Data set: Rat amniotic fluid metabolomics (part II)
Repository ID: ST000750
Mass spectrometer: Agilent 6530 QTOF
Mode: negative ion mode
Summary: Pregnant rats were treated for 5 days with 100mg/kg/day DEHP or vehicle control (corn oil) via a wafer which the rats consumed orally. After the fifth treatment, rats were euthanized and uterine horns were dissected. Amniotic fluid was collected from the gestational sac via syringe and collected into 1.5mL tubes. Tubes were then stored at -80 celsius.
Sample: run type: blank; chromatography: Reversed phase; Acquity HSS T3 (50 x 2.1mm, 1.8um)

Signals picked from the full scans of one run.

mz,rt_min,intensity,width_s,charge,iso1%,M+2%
351.217,17.17,3.1e3,4,-,-,-
517.115,17.17,1.6e3,4,-,-,-
255.091,17.21,2.8e3,6,1,17,-
219.846,17.21,1.6e3,31,-,-,-
415.230,17.22,1.5e3,6,-,-,-
331.176,17.25,1.6e3,5,-,-,-
498.288,17.26,1.7e3,10,-,-,-
499.133,17.27,3.0e3,19,1,25,15
469.227,17.27,2.7e3,16,1,34,-
505.150,17.28,2.3e3,19,1,29,-
429.131,17.28,2.2e3,17,-,-,-
439.171,17.29,1.6e3,8,-,-,-
225.066,17.31,1.9e3,78,-,-,-
427.133,17.31,5.0e3,20,1,27,-
417.213,17.31,2.1e3,5,1,25,20
377.158,17.32,1.7e3,6,-,-,-
567.119,17.32,1.5e3,18,-,-,-
622.322,17.33,2.4e3,6,1,48,17
622.326,17.34,2.2e3,6,1,51,18
255.127,17.35,2.2e3,3,-,-,-
134.891,17.36,1.6e3,87,-,-,-
207.836,17.37,1.9e3,91,-,-,-
227.130,17.38,2.4e3,5,-,-,-
427.210,17.38,2.3e3,18,-,-,-
429.134,17.38,1.8e3,9,1,26,-
265.110,17.41,2.3e3,5,-,-,-
219.847,17.41,1.6e3,18,-,-,-
613.360,17.45,2.1e3,5,1,45,-
455.165,17.46,1.9e3,15,1,32,50
466.196,17.47,1.8e3,13,1,41,-
471.241,17.48,1.9e3,24,-,-,-
146.935,17.48,1.5e3,50,-,-,-
515.287,17.49,3.6e3,5,1,33,10
465.193,17.51,5.8e3,13,-,-,-
400.207,17.52,1.5e3,17,-,-,-
351.217,17.53,3.0e3,5,1,30,-
201.149,17.54,5.4e3,6,1,14,-
417.213,17.55,6.5e3,5,1,23,14
329.235,17.55,4.0e3,4,1,21,-
541.339,17.55,1.6e3,5,1,29,-
